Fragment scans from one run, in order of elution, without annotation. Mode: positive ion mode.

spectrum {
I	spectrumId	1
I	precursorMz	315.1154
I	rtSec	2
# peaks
{105.033, 285}
{106.035, 59}
{130.968, 51}
{149.059, 999}
{150.064, 200}
{174.906, 54}
{177.089, 59}
{195.137, 56}
{200.179, 49}
{211.161, 67}
{236.071, 56}
{241.114, 69}
{257.019, 62}
{258.258, 56}
{272.021, 64}
{277.085, 51}
{278.908, 54}
{283.157, 51}
{294.690, 51}
{297.208, 62}
{297.276, 56}
{299.178, 51}
{299.990, 64}
{309.042, 62}
}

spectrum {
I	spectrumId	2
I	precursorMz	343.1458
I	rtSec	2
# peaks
{105.033, 507}
{106.036, 97}
{124.846, 41}
{149.056, 41}
{162.832, 36}
{163.074, 999}
{164.078, 215}
{211.074, 45}
{221.077, 45}
{237.065, 37}
{240.102, 39}
{261.025, 49}
{273.996, 36}
{283.157, 36}
}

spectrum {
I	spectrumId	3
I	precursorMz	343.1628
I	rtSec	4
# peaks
{105.033, 239}
{106.041, 25}
{143.996, 26}
{163.074, 999}
{164.079, 167}
{165.083, 38}
{185.118, 22}
{186.099, 34}
{205.070, 26}
{239.062, 27}
{265.121, 28}
{281.134, 24}
{285.071, 26}
{307.185, 26}
{323.227, 28}
}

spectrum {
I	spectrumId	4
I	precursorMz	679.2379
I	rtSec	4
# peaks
{114.101, 63}
{163.076, 135}
{244.102, 69}
{337.103, 714}
{338.107, 263}
{339.121, 50}
{365.137, 999}
{366.138, 448}
{367.141, 122}
{368.138, 60}
{462.104, 60}
{474.928, 60}
{495.120, 60}
{589.074, 75}
}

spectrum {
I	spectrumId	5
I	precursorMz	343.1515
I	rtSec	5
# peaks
{105.033, 313}
{163.074, 999}
{164.079, 105}
{165.080, 21}
{214.107, 24}
{272.917, 20}
{283.023, 23}
{283.187, 25}
{300.073, 26}
{319.062, 28}
{323.262, 26}
{324.067, 23}
{324.178, 28}
{327.221, 28}
{332.108, 25}
{341.121, 21}
}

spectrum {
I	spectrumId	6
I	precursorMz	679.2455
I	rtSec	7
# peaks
{215.015, 62}
{243.089, 83}
{253.048, 74}
{337.101, 959}
{337.189, 111}
{338.107, 207}
{339.104, 52}
{365.135, 999}
{366.140, 302}
{366.190, 62}
{367.143, 133}
{558.991, 62}
{561.287, 62}
}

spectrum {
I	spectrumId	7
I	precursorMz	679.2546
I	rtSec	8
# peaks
{192.069, 39}
{255.088, 39}
{292.017, 51}
{336.153, 51}
{336.226, 43}
{337.103, 712}
{338.107, 181}
{339.110, 88}
{343.136, 37}
{348.019, 53}
{361.196, 43}
{365.133, 999}
{366.137, 389}
{367.141, 45}
{405.015, 41}
{420.900, 45}
{503.070, 41}
{579.065, 47}
{580.597, 39}
{607.283, 41}
{616.282, 53}
{636.127, 37}
}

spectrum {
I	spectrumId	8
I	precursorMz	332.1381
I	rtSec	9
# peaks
{105.032, 173}
{106.038, 37}
{133.088, 33}
{149.059, 999}
{150.064, 108}
{151.090, 38}
{193.082, 33}
{217.067, 35}
{279.120, 43}
{290.890, 38}
{315.122, 120}
{316.131, 66}
}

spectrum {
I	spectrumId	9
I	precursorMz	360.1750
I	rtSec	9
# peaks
{105.034, 416}
{105.056, 40}
{106.034, 76}
{123.084, 31}
{144.105, 33}
{163.075, 999}
{164.078, 188}
{204.074, 33}
{209.190, 46}
{221.048, 36}
{221.112, 46}
{251.087, 40}
{261.109, 31}
{267.974, 31}
{273.032, 41}
{300.032, 36}
{301.138, 35}
{303.943, 31}
{331.214, 31}
{340.061, 31}
{343.154, 46}
}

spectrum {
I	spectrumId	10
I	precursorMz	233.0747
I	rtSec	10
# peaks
{100.994, 63}
{128.951, 66}
{143.952, 58}
{152.076, 61}
{153.958, 58}
{158.961, 53}
{160.986, 74}
{161.999, 55}
{163.073, 77}
{163.101, 55}
{180.060, 79}
{182.122, 53}
{188.990, 55}
{189.945, 66}
{190.959, 58}
{192.963, 53}
{200.061, 53}
{208.976, 111}
{209.062, 130}
{210.076, 53}
{211.008, 55}
{215.027, 61}
{217.959, 74}
{218.077, 66}
{231.003, 61}
{231.061, 55}
{231.100, 53}
{233.077, 999}
}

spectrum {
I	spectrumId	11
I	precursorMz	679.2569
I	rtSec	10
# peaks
{163.076, 52}
{243.101, 70}
{261.106, 52}
{282.134, 52}
{336.970, 60}
{337.103, 590}
{338.044, 52}
{338.107, 202}
{339.108, 100}
{365.134, 999}
{365.181, 67}
{366.003, 52}
{366.140, 446}
{367.136, 47}
{445.020, 50}
{555.110, 52}
{566.466, 55}
{609.514, 50}
}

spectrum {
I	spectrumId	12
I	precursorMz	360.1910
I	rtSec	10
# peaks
{105.033, 423}
{106.036, 31}
{163.074, 999}
{164.076, 97}
{171.145, 39}
{217.017, 37}
{222.119, 44}
{240.953, 31}
{263.111, 37}
{280.044, 39}
{299.013, 32}
{301.064, 34}
{341.096, 26}
{343.150, 144}
{344.150, 71}
}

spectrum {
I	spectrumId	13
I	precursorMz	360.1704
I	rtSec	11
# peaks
{105.033, 130}
{163.074, 999}
{164.078, 118}
{165.083, 22}
{343.151, 56}
}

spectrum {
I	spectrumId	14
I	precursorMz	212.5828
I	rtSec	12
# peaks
{95.060, 151}
{105.033, 461}
{106.037, 162}
{110.070, 159}
{112.046, 85}
{120.982, 85}
{122.069, 85}
{125.986, 999}
{143.995, 594}
{146.998, 92}
{149.058, 177}
{152.069, 100}
{154.033, 103}
{156.079, 107}
{158.926, 85}
{160.063, 96}
{160.995, 85}
{162.006, 122}
{167.012, 155}
{169.045, 85}
{178.997, 122}
{181.038, 170}
{187.052, 107}
{191.061, 92}
{192.075, 92}
{199.045, 103}
{199.070, 88}
{199.143, 114}
}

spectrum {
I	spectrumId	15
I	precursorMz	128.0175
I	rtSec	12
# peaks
{84.961, 45}
{99.003, 41}
{110.008, 779}
{110.974, 128}
{111.008, 126}
{112.005, 243}
{115.028, 43}
{116.891, 58}
{120.062, 64}
{128.018, 999}
}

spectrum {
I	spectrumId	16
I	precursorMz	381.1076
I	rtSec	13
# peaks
{143.019, 52}
{149.059, 54}
{156.076, 52}
{189.816, 56}
{203.051, 85}
{208.055, 62}
{210.018, 58}
{245.953, 52}
{260.996, 58}
{262.015, 100}
{274.137, 52}
{278.970, 52}
{299.006, 56}
{313.883, 54}
{322.051, 60}
{325.017, 58}
{327.013, 65}
{327.925, 52}
{331.988, 58}
{334.071, 100}
{335.075, 58}
{338.117, 62}
{339.031, 56}
{341.944, 54}
{342.036, 54}
{356.961, 56}
{364.380, 58}
{381.107, 999}
}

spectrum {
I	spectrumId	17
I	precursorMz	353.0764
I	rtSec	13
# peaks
{170.997, 57}
{172.075, 72}
{174.052, 131}
{184.956, 69}
{198.097, 59}
{200.044, 62}
{205.001, 67}
{222.928, 64}
{238.956, 57}
{244.018, 62}
{247.925, 57}
{254.932, 67}
{262.925, 62}
{278.061, 62}
{283.024, 86}
{297.999, 59}
{298.047, 64}
{308.079, 106}
{325.031, 64}
{330.069, 64}
{337.079, 67}
{342.061, 72}
{346.991, 72}
{351.082, 67}
{351.110, 59}
{351.147, 76}
{351.206, 94}
{353.075, 999}
}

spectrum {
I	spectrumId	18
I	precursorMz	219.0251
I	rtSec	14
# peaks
{91.999, 55}
{104.106, 144}
{110.973, 50}
{113.983, 82}
{119.018, 57}
{125.012, 53}
{143.955, 50}
{150.012, 53}
{155.033, 62}
{156.081, 53}
{159.012, 48}
{160.018, 48}
{161.020, 64}
{161.056, 46}
{166.021, 60}
{173.989, 50}
{174.013, 46}
{178.029, 62}
{179.047, 50}
{199.030, 48}
{200.044, 151}
{202.012, 53}
{203.050, 60}
{203.980, 55}
{206.036, 53}
{209.014, 48}
{209.046, 53}
{219.026, 999}
}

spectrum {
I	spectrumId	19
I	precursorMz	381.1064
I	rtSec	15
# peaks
{145.011, 33}
{156.039, 29}
{158.036, 27}
{163.015, 29}
{171.041, 41}
{188.089, 27}
{192.021, 40}
{198.083, 57}
{199.085, 36}
{200.037, 45}
{201.041, 33}
{202.023, 32}
{203.051, 999}
{204.052, 47}
{205.069, 27}
{216.081, 27}
{219.078, 27}
{226.080, 31}
{232.020, 34}
{240.992, 32}
{247.987, 36}
{261.999, 32}
{299.041, 36}
{321.037, 33}
{322.095, 47}
{335.031, 32}
{338.658, 32}
{381.106, 248}
}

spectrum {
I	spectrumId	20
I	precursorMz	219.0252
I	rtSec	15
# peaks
{110.975, 44}
{128.029, 35}
{129.028, 44}
{131.992, 38}
{143.024, 44}
{147.015, 60}
{147.989, 47}
{151.029, 42}
{151.949, 35}
{157.009, 40}
{161.028, 60}
{171.022, 58}
{173.032, 27}
{173.057, 36}
{174.015, 44}
{174.990, 42}
{176.022, 40}
{177.026, 36}
{177.068, 42}
{187.019, 40}
{191.046, 76}
{198.050, 36}
{199.031, 35}
{200.026, 53}
{200.047, 38}
{204.970, 44}
{209.006, 38}
{219.026, 999}
}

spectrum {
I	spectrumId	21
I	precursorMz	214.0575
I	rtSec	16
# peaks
{95.062, 51}
{110.071, 83}
{112.088, 44}
{125.981, 44}
{138.032, 38}
{152.032, 61}
{155.018, 40}
{156.077, 38}
{167.097, 36}
{170.989, 44}
{173.043, 67}
{175.003, 40}
{183.049, 101}
{185.027, 36}
{186.026, 51}
{192.017, 47}
{192.050, 77}
{194.976, 55}
{195.090, 44}
{205.061, 38}
{212.064, 42}
{214.058, 999}
}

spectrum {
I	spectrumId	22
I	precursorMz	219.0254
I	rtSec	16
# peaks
{88.952, 56}
{104.104, 59}
{104.122, 59}
{106.050, 105}
{112.024, 59}
{114.092, 69}
{116.067, 105}
{130.049, 116}
{130.082, 56}
{156.039, 62}
{157.004, 59}
{157.032, 59}
{159.049, 113}
{167.016, 59}
{183.011, 64}
{185.086, 62}
{191.021, 64}
{194.008, 59}
{195.040, 67}
{201.046, 62}
{202.116, 64}
{203.118, 59}
{205.009, 69}
{209.050, 67}
{211.112, 62}
{217.087, 69}
{217.115, 98}
{219.026, 999}
}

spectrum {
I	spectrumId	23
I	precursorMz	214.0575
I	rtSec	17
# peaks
{98.976, 53}
{105.033, 57}
{108.070, 53}
{110.070, 137}
{111.071, 53}
{113.064, 55}
{121.992, 50}
{122.073, 46}
{130.045, 46}
{136.028, 73}
{139.052, 48}
{150.099, 53}
{152.031, 268}
{153.026, 60}
{155.030, 73}
{156.077, 66}
{158.012, 46}
{170.026, 46}
{174.991, 64}
{185.040, 76}
{192.121, 48}
{192.998, 96}
{194.030, 48}
{195.053, 48}
{195.086, 62}
{201.055, 57}
{211.011, 50}
{214.057, 999}
}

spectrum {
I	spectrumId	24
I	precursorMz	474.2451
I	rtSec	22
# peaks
{86.097, 51}
{105.034, 225}
{106.032, 68}
{110.070, 58}
{113.071, 68}
{132.101, 999}
{133.104, 87}
{137.083, 63}
{154.941, 58}
{158.014, 65}
{163.075, 262}
{169.102, 68}
{222.039, 51}
{252.015, 51}
{261.112, 63}
{270.071, 56}
{286.049, 51}
{315.054, 51}
{316.100, 63}
{318.040, 58}
{325.059, 68}
{344.036, 61}
{365.129, 75}
{387.046, 53}
{395.849, 68}
{438.156, 56}
{472.098, 78}
{474.246, 53}
}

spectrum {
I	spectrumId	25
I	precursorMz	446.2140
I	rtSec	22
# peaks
{105.038, 66}
{106.050, 95}
{115.054, 56}
{123.042, 68}
{129.021, 71}
{132.101, 999}
{133.103, 107}
{136.061, 56}
{138.064, 71}
{145.083, 59}
{149.058, 261}
{150.072, 76}
{150.985, 64}
{163.077, 64}
{176.100, 56}
{177.005, 64}
{179.034, 56}
{186.970, 59}
{201.038, 54}
{201.069, 54}
{215.179, 112}
{225.018, 64}
{231.097, 61}
{249.154, 61}
{268.103, 56}
{315.044, 120}
{315.119, 125}
{355.030, 61}
}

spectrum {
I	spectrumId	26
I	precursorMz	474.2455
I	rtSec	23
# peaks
{85.020, 55}
{97.968, 38}
{105.033, 104}
{130.053, 38}
{132.101, 999}
{133.103, 78}
{134.099, 36}
{136.078, 36}
{158.994, 45}
{163.073, 428}
{164.076, 55}
{166.052, 36}
{176.101, 36}
{182.080, 47}
{205.067, 36}
{212.023, 45}
{218.055, 36}
{238.939, 36}
{245.075, 36}
{258.060, 57}
{266.116, 40}
{283.127, 38}
{304.030, 45}
{343.156, 54}
{346.100, 47}
{347.040, 45}
{347.982, 38}
{403.013, 43}
}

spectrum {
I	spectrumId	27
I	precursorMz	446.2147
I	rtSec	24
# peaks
{113.067, 50}
{114.041, 52}
{121.046, 52}
{121.082, 50}
{132.101, 999}
{133.101, 115}
{136.073, 45}
{149.059, 175}
{152.054, 122}
{160.041, 50}
{186.126, 47}
{187.131, 45}
{191.079, 45}
{197.069, 45}
{215.013, 54}
{227.257, 54}
{241.071, 45}
{268.082, 56}
{269.108, 50}
{283.014, 50}
{297.167, 52}
{319.099, 59}
{319.922, 50}
{345.139, 52}
{353.085, 65}
{413.219, 50}
{428.048, 54}
{446.217, 50}
}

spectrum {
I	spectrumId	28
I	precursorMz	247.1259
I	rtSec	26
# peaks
{105.029, 72}
{113.033, 144}
{118.087, 243}
{127.008, 92}
{129.066, 92}
{130.049, 291}
{131.048, 79}
{132.102, 691}
{155.070, 72}
{165.044, 92}
{169.083, 72}
{173.011, 130}
{184.065, 89}
{186.058, 82}
{187.103, 72}
{190.047, 86}
{201.162, 89}
{202.080, 75}
{206.019, 86}
{208.021, 86}
{210.088, 79}
{215.085, 75}
{229.037, 86}
{229.116, 144}
{230.101, 133}
{236.050, 96}
{245.055, 79}
{247.128, 999}
}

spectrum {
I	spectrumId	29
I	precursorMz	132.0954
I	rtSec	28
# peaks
{113.024, 518}
{113.059, 202}
{116.033, 291}
{116.067, 316}
{130.046, 999}
{130.088, 253}
}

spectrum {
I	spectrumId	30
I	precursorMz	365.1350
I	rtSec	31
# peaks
{105.035, 26}
{110.069, 44}
{120.079, 69}
{135.077, 24}
{142.986, 26}
{143.078, 24}
{144.081, 29}
{153.064, 29}
{156.072, 29}
{166.062, 24}
{166.087, 120}
{177.013, 32}
{192.977, 24}
{194.083, 27}
{195.118, 24}
{214.104, 25}
{216.976, 27}
{239.093, 26}
{242.059, 25}
{247.042, 27}
{249.074, 25}
{257.090, 26}
{263.134, 27}
{296.081, 31}
{308.050, 29}
{355.034, 30}
{359.231, 27}
{365.135, 999}
}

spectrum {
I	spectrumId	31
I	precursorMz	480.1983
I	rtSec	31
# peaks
{103.052, 64}
{105.031, 51}
{120.080, 760}
{121.080, 185}
{131.047, 100}
{149.061, 56}
{150.057, 64}
{154.997, 77}
{163.063, 59}
{166.086, 999}
{167.089, 170}
{184.813, 67}
{191.095, 54}
{244.068, 54}
{264.131, 54}
{267.044, 62}
{267.085, 59}
{292.980, 59}
{315.136, 67}
{320.064, 54}
{337.103, 90}
{338.106, 95}
{346.148, 62}
{347.044, 64}
{411.112, 59}
{472.941, 56}
{477.188, 59}
{478.117, 54}
}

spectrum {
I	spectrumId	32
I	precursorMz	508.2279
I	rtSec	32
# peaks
{120.080, 999}
{121.084, 105}
{122.087, 79}
{123.090, 72}
{131.047, 82}
{132.051, 72}
{156.203, 69}
{163.071, 167}
{166.085, 917}
{167.086, 197}
{227.005, 82}
{227.086, 131}
{266.099, 69}
{267.081, 128}
{276.119, 69}
{301.069, 69}
{322.134, 69}
{325.048, 75}
{337.104, 197}
{338.106, 108}
{343.158, 72}
{347.096, 75}
{356.102, 69}
{365.135, 82}
{410.092, 88}
{417.067, 75}
{489.262, 75}
{503.021, 82}
}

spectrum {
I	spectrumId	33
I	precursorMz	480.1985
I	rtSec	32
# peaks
{93.072, 76}
{105.033, 59}
{119.070, 67}
{120.081, 562}
{121.084, 70}
{131.047, 67}
{139.045, 59}
{141.114, 56}
{147.010, 73}
{149.063, 59}
{166.085, 999}
{167.091, 141}
{174.063, 56}
{176.099, 59}
{178.994, 70}
{193.049, 59}
{217.052, 67}
{233.072, 123}
{235.046, 59}
{237.084, 79}
{238.095, 67}
{239.091, 94}
{247.130, 70}
{296.126, 70}
{325.091, 59}
{337.110, 62}
{363.065, 64}
{440.080, 76}
}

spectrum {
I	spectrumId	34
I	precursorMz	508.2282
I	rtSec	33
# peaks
{91.051, 64}
{102.045, 53}
{118.065, 69}
{120.080, 767}
{121.083, 53}
{131.049, 205}
{136.075, 59}
{149.057, 101}
{153.039, 59}
{163.076, 146}
{166.085, 999}
{167.089, 165}
{167.150, 64}
{168.091, 61}
{192.077, 53}
{219.137, 53}
{221.007, 67}
{233.030, 59}
{240.047, 59}
{248.100, 59}
{267.074, 112}
{271.111, 67}
{285.702, 69}
{320.979, 64}
{337.105, 200}
{365.127, 61}
{374.054, 64}
{379.236, 80}
}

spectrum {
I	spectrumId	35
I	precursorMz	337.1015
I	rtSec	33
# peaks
{120.080, 125}
{121.085, 63}
{140.062, 25}
{141.069, 26}
{148.068, 26}
{149.056, 24}
{149.122, 28}
{155.035, 25}
{166.086, 84}
{171.023, 24}
{183.108, 24}
{185.026, 25}
{191.029, 28}
{205.124, 36}
{211.101, 33}
{215.085, 30}
{238.012, 31}
{241.135, 28}
{245.078, 26}
{247.124, 24}
{248.016, 30}
{251.053, 24}
{257.236, 25}
{263.056, 29}
{319.335, 24}
{321.075, 24}
{323.151, 24}
{337.103, 999}
}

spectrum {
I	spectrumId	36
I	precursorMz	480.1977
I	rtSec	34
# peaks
{91.053, 44}
{103.052, 142}
{120.080, 764}
{121.084, 94}
{122.096, 64}
{131.055, 42}
{149.060, 52}
{166.086, 999}
{167.089, 72}
{211.956, 60}
{233.082, 48}
{234.084, 42}
{237.087, 44}
{241.111, 56}
{243.075, 46}
{247.131, 52}
{254.095, 44}
{291.087, 46}
{303.181, 42}
{324.995, 48}
{325.084, 56}
{337.097, 68}
{365.131, 46}
{367.187, 46}
{413.465, 44}
{434.866, 46}
{435.247, 48}
{438.230, 44}
}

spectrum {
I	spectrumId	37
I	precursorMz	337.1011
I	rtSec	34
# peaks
{91.053, 19}
{99.045, 18}
{100.051, 16}
{103.053, 20}
{120.079, 74}
{122.080, 20}
{127.075, 18}
{133.998, 20}
{166.049, 19}
{166.084, 109}
{210.050, 20}
{235.049, 19}
{237.004, 25}
{239.167, 20}
{251.150, 17}
{260.133, 19}
{265.079, 19}
{271.749, 22}
{273.114, 19}
{279.184, 20}
{285.188, 17}
{291.087, 17}
{294.169, 20}
{300.152, 21}
{305.209, 20}
{320.064, 17}
{335.184, 20}
{337.104, 999}
}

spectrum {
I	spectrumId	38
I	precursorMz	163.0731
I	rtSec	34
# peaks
{103.053, 195}
{105.033, 88}
{120.080, 999}
{127.077, 24}
{149.058, 54}
{163.074, 175}
}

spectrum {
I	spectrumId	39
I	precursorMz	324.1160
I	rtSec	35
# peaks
{114.090, 68}
{120.080, 186}
{121.070, 85}
{125.130, 65}
{129.973, 65}
{135.116, 62}
{149.055, 100}
{150.066, 186}
{150.092, 91}
{157.119, 65}
{166.086, 127}
{167.091, 124}
{185.156, 80}
{192.076, 999}
{193.076, 265}
{202.982, 65}
{210.045, 74}
{230.095, 71}
{239.065, 85}
{250.096, 65}
{267.266, 112}
{281.147, 65}
{283.248, 65}
{284.272, 65}
{285.277, 268}
{286.280, 82}
{303.291, 115}
{324.118, 227}
}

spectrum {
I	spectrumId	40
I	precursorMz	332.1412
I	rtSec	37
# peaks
{105.033, 174}
{115.077, 30}
{120.080, 67}
{127.126, 28}
{137.025, 24}
{138.023, 26}
{147.041, 27}
{149.058, 999}
{150.063, 107}
{169.047, 26}
{170.000, 29}
{181.120, 26}
{188.114, 23}
{190.848, 23}
{193.093, 23}
{194.069, 27}
{195.068, 29}
{216.993, 27}
{217.084, 26}
{225.113, 24}
{229.077, 24}
{245.041, 30}
{249.069, 27}
{270.035, 24}
{305.084, 27}
{315.123, 115}
{322.030, 29}
{330.238, 24}
}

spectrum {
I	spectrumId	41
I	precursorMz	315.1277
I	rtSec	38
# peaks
{99.953, 51}
{105.033, 258}
{107.048, 74}
{107.087, 46}
{109.102, 58}
{110.059, 46}
{112.990, 56}
{115.030, 53}
{140.098, 46}
{143.981, 53}
{149.058, 999}
{149.090, 51}
{150.060, 170}
{151.062, 65}
{161.053, 46}
{164.080, 60}
{177.097, 56}
{183.111, 156}
{186.069, 49}
{187.008, 49}
{198.123, 56}
{203.050, 56}
{270.025, 58}
{271.058, 93}
{277.042, 49}
{289.974, 65}
{295.192, 51}
{299.130, 51}
}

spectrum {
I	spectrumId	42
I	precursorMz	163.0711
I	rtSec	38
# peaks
{97.065, 34}
{103.053, 329}
{105.033, 205}
{105.139, 41}
{106.035, 42}
{107.047, 33}
{109.065, 33}
{117.053, 72}
{120.080, 999}
{125.061, 34}
{127.073, 37}
{128.054, 44}
{131.047, 49}
{140.984, 37}
{143.103, 41}
{145.016, 34}
{147.077, 67}
{149.056, 88}
{163.075, 458}
}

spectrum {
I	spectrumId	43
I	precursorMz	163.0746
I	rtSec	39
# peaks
{91.054, 35}
{94.064, 53}
{99.049, 59}
{103.054, 269}
{105.032, 224}
{106.035, 81}
{106.065, 39}
{107.052, 51}
{111.006, 43}
{114.141, 57}
{120.080, 999}
{127.079, 39}
{130.025, 57}
{131.049, 57}
{139.980, 87}
{149.059, 37}
{153.044, 49}
{154.034, 49}
{160.056, 53}
{160.078, 39}
{160.824, 45}
{163.074, 452}
}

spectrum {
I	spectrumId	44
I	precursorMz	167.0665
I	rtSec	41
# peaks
{93.066, 32}
{95.083, 32}
{97.987, 36}
{101.040, 35}
{102.048, 38}
{103.054, 187}
{104.057, 83}
{105.055, 29}
{107.048, 30}
{109.064, 39}
{118.065, 63}
{120.081, 999}
{121.083, 160}
{126.001, 50}
{126.030, 30}
{131.048, 65}
{133.022, 30}
{136.031, 35}
{136.061, 33}
{137.037, 39}
{142.983, 30}
{143.995, 33}
{146.042, 45}
{148.019, 32}
{149.057, 92}
{151.041, 33}
{151.112, 35}
{167.069, 246}
}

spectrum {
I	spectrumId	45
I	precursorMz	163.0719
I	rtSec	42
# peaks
{91.055, 39}
{98.974, 36}
{103.054, 75}
{105.033, 323}
{107.042, 46}
{107.068, 34}
{117.056, 37}
{119.024, 37}
{120.078, 279}
{121.024, 36}
{121.098, 32}
{123.022, 42}
{125.037, 34}
{127.075, 191}
{128.080, 37}
{131.043, 42}
{135.017, 46}
{135.975, 42}
{137.986, 37}
{139.982, 34}
{142.029, 42}
{143.067, 34}
{144.960, 41}
{145.086, 81}
{146.067, 39}
{152.037, 41}
{153.029, 37}
{163.074, 999}
}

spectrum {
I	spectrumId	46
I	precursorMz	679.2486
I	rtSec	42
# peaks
{127.053, 47}
{164.088, 52}
{227.071, 49}
{256.972, 49}
{279.091, 49}
{298.192, 47}
{328.149, 67}
{335.228, 59}
{337.102, 683}
{338.112, 121}
{339.121, 39}
{365.136, 999}
{366.138, 328}
{367.085, 47}
{367.137, 54}
{368.180, 47}
{373.066, 54}
{389.757, 49}
{461.147, 54}
{507.620, 49}
{532.542, 54}
{579.161, 49}
{677.165, 57}
}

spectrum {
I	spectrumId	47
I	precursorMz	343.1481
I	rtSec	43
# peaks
{105.033, 275}
{105.054, 26}
{106.036, 30}
{132.101, 26}
{140.044, 28}
{142.008, 30}
{145.066, 45}
{161.061, 31}
{163.075, 999}
{164.080, 169}
{167.069, 45}
{189.121, 30}
{197.075, 31}
{198.091, 39}
{199.096, 55}
{211.097, 50}
{213.038, 31}
{214.118, 28}
{227.065, 29}
{236.120, 28}
{270.116, 28}
{301.145, 28}
{309.056, 35}
{327.214, 35}
{340.694, 50}
{341.090, 30}
{341.202, 28}
{343.143, 37}
}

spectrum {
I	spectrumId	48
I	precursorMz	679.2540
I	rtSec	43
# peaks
{149.059, 73}
{163.071, 44}
{225.024, 46}
{225.071, 59}
{243.097, 40}
{315.114, 42}
{337.050, 52}
{337.102, 402}
{338.110, 44}
{363.058, 40}
{365.134, 999}
{365.768, 40}
{366.140, 163}
{367.140, 46}
{378.806, 48}
{435.082, 48}
{441.207, 40}
{452.893, 44}
{467.535, 44}
}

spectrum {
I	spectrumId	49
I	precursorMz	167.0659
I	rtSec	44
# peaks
{95.089, 86}
{97.061, 73}
{98.025, 86}
{103.054, 133}
{105.033, 76}
{106.036, 76}
{109.064, 76}
{111.050, 86}
{120.080, 491}
{121.087, 83}
{123.045, 126}
{123.085, 80}
{124.034, 80}
{125.059, 80}
{129.055, 73}
{131.045, 143}
{133.021, 73}
{133.063, 80}
{138.095, 83}
{143.996, 116}
{144.046, 73}
{146.042, 90}
{147.186, 83}
{148.077, 76}
{151.089, 136}
{165.050, 295}
{165.089, 103}
{167.067, 999}
}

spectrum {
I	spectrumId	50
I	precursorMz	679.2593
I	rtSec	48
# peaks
{105.035, 92}
{168.041, 66}
{181.043, 60}
{200.999, 60}
{250.974, 101}
{327.077, 66}
{337.104, 752}
{337.207, 63}
{338.109, 139}
{339.117, 47}
{362.857, 60}
{365.134, 999}
{365.992, 70}
{366.137, 338}
{478.187, 63}
{489.074, 63}
{515.065, 63}
{527.160, 70}
{536.209, 60}
{536.536, 60}
{575.874, 63}
{579.549, 82}
{613.925, 60}
{676.958, 60}
}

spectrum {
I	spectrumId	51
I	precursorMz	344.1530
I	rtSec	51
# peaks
{105.034, 444}
{126.983, 49}
{137.130, 84}
{163.074, 999}
{164.078, 236}
{165.075, 46}
{166.167, 51}
{182.974, 46}
{185.166, 49}
{191.180, 42}
{198.084, 51}
{213.159, 42}
{227.032, 42}
{231.164, 44}
{239.022, 51}
{245.041, 42}
{250.197, 44}
{299.113, 42}
{303.018, 42}
{326.017, 51}
{327.120, 44}
{342.198, 49}
}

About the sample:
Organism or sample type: Homo sapiens
Instrument: maXis
Material: skin swab
Data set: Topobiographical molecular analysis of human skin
